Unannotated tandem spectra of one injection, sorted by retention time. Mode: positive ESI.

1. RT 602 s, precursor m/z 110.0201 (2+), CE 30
87.004|100, 96.010|36, 113.964|24, 131.974|21, 98.512|16, 69.070|9, 87.506|6, 77.999|4, 94.012|3, 97.010|3, 72.938|3, 96.511|3, 55.055|2

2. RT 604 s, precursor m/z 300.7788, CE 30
58.066|100, 140.143|53, 263.733|13, 264.235|7, 141.147|6, 59.069|4, 57.071|3, 84.045|3

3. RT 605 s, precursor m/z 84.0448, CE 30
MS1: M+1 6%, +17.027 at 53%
84.045|100, 56.050|20, 55.055|1, 74.097|1, 57.034|1

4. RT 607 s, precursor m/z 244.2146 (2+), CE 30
58.066|100, 140.143|55, 207.670|47, 348.286|35, 113.035|32, 244.214|24, 112.051|22, 374.302|19, 208.172|17, 57.071|10, 349.288|8, 235.166|4, 375.306|4, 86.097|4, 209.151|4, 121.101|4, 120.081|4, 141.146|3, 132.102|3, 167.106|3, 123.116|3, 70.066|2, 154.123|2, 198.093|2, 432.058|2, 272.931|2, 78.187|2, 167.222|2

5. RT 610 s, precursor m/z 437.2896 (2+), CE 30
89.060|100, 133.086|62, 266.284|36, 284.295|17, 149.023|16, 99.081|15, 87.045|8, 364.261|6, 177.112|5, 90.063|5, 420.286|5, 71.086|4, 270.750|3, 184.585|3, 65.438|3, 134.090|3, 63.123|3, 87.913|3, 106.389|3, 79.091|3

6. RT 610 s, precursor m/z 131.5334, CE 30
86.097|100, 87.004|21, 97.010|18, 88.005|11, 85.048|7, 96.010|5, 98.007|5, 113.964|4, 69.071|3, 84.045|3, 89.002|3, 106.015|3, 111.020|2

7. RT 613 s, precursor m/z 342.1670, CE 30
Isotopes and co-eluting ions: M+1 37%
301.141|100, 302.145|10, 245.082|4, 92.674|3, 114.390|2, 78.277|2, 70.106|2

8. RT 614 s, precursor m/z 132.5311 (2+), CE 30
86.097|100, 97.010|11, 98.008|8, 88.005|7, 87.100|7, 99.513|6, 89.002|5, 100.510|5, 69.071|3, 88.022|2, 108.518|2, 109.516|2

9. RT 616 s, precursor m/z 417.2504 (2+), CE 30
417.251|100, 135.081|10, 475.316|8, 238.162|8, 209.117|7, 102.092|2, 58.066|2, 476.320|1, 191.106|1, 210.121|1, 209.656|1, 90.092|1, 551.185|1, 196.105|1, 235.330|1, 104.775|1, 126.022|1, 588.749|1, 109.101|1, 261.720|1, 80.805|1, 61.374|1, 67.736|1, 71.344|1

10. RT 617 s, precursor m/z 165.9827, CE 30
120.081|100, 142.967|9, 84.960|8, 149.023|6, 131.049|3, 121.084|3, 149.060|2, 121.065|2

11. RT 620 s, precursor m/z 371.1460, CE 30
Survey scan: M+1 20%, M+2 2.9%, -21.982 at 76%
371.146|100, 296.102|1

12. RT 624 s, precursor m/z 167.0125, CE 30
120.081|100, 84.960|19, 149.023|16, 121.084|15, 142.967|6, 102.971|5, 126.055|4, 120.981|4, 125.964|4, 131.049|3, 143.996|3, 125.071|3, 107.086|3, 127.049|3, 149.060|3, 127.041|3, 143.976|3, 140.071|2, 124.051|2, 122.060|2, 139.087|2

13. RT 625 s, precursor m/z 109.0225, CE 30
87.005|100, 96.010|37, 86.007|10, 95.012|4, 77.999|4, 94.012|3, 67.055|3

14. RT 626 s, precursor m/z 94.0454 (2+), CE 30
71.030|100, 80.035|57, 82.538|28, 91.055|24, 71.530|13, 68.527|10, 80.536|10, 53.039|10, 59.522|9, 72.028|9, 91.543|7, 105.045|7, 100.025|5, 78.038|5, 118.035|5, 87.043|4, 54.035|4, 81.033|4, 67.055|4, 83.038|3, 96.053|3, 62.024|3, 92.058|3, 89.040|3, 53.998|2, 89.545|2

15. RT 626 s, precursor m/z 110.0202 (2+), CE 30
87.005|100, 96.010|33, 113.964|24, 131.974|18, 98.512|14, 69.071|8, 87.506|5, 97.010|3, 77.999|3, 86.007|3, 94.012|3, 55.055|2, 72.938|2, 88.005|2, 68.050|2

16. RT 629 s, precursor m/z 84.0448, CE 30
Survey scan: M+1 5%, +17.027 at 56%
84.045|100, 56.050|17, 55.055|1, 57.034|1

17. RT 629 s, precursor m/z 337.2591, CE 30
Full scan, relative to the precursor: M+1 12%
292.202|100, 293.205|11, 209.128|4, 174.058|2

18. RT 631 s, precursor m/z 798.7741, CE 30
458.228|100, 440.213|70, 603.381|64, 475.288|53, 755.349|47, 750.453|40, 751.442|26, 735.331|26, 644.307|25, 411.256|25, 778.726|23, 785.056|23, 767.411|22, 484.780|22, 572.273|21, 627.312|20, 784.722|19, 542.260|18, 476.292|17, 605.388|17

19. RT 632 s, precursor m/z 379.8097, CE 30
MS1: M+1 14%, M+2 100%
379.810|100, 300.892|5, 298.893|3, 219.976|1

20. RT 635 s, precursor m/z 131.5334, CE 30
86.097|100, 87.004|25, 97.010|23, 88.005|14, 85.048|8, 96.010|7, 98.007|5, 113.964|4, 89.002|4, 84.045|3, 69.071|3, 106.015|3, 115.964|3, 111.020|2

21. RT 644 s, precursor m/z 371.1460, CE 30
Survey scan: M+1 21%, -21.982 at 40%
371.146|100, 296.102|2

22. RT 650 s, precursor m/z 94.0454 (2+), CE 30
71.030|100, 80.035|44, 82.538|24, 91.055|19, 71.530|11, 53.039|10, 68.527|8, 91.543|8, 80.535|7, 78.037|7, 59.522|7, 67.055|7, 105.045|6, 72.029|5, 94.045|4, 54.035|4, 81.034|4, 83.038|4, 92.058|4, 62.024|3, 100.025|3, 118.035|3, 89.040|3, 92.043|2, 83.536|2

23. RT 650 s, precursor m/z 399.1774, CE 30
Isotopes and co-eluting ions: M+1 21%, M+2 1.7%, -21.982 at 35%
399.178|100, 71.086|1

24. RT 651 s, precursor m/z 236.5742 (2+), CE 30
131.086|100, 209.117|81, 135.080|71, 241.016|54, 172.978|16, 133.065|10, 223.005|10, 177.054|9, 222.140|9, 155.032|9, 146.974|9, 210.121|9, 104.071|9, 164.985|8, 242.018|8, 190.988|8, 179.042|7, 136.084|7, 107.086|6, 264.032|6, 128.062|6, 219.138|5, 92.675|5, 191.106|4, 191.143|3, 239.000|2, 91.055|2, 107.049|2

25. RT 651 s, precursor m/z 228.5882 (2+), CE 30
208.075|100, 180.062|55, 181.951|41, 217.080|29, 189.067|28, 163.940|27, 208.577|23, 199.070|20, 228.588|19, 146.962|18, 193.069|15, 171.056|15, 135.081|14, 163.964|12, 186.957|12, 183.114|9, 204.967|9, 200.575|9, 189.569|8, 119.975|8, 180.564|8, 193.571|8, 147.117|8, 191.570|7, 149.012|7, 128.951|6, 57.071|4, 199.571|4

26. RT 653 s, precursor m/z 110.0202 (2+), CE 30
87.005|100, 96.010|35, 113.964|24, 131.974|18, 98.512|14, 69.071|9, 87.506|6, 97.010|5, 77.999|4, 86.007|3, 94.012|3, 55.055|3, 88.005|2, 96.511|2

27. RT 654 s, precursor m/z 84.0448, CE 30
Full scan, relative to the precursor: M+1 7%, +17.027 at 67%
84.045|100, 56.050|18, 57.034|1

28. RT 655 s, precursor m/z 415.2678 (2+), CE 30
89.060|100, 133.086|85, 124.081|30, 102.068|29, 177.112|24, 80.055|19, 73.029|9, 126.022|9, 148.004|8, 146.094|8, 155.098|7, 215.379|7, 703.720|6, 93.037|6, 116.074|6, 494.900|6, 73.065|5, 342.263|5, 87.045|5, 544.722|5, 98.914|5, 116.573|5, 58.083|5, 70.203|4, 71.631|4, 69.071|4

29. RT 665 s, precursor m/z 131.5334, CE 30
86.097|100, 87.004|31, 97.010|30, 88.005|19, 85.048|8, 96.010|7, 98.008|6, 113.964|5, 89.002|5, 106.015|4, 111.020|4, 115.964|3, 84.045|3, 69.071|3, 90.055|2

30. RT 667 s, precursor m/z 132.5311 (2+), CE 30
86.097|100, 97.010|19, 98.008|14, 88.005|11, 99.513|9, 89.002|9, 100.510|8, 87.100|7, 108.518|5, 109.515|4, 69.071|3, 88.022|3, 115.964|2, 106.015|2, 107.013|2

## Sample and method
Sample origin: Mus musculus
Instrument: Thermo Q Exactive Orbitrap
Run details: time: day 21 after surgery; treatment: sham surgery; strain: C57BL/6; material: kidney; method: positive mode
Data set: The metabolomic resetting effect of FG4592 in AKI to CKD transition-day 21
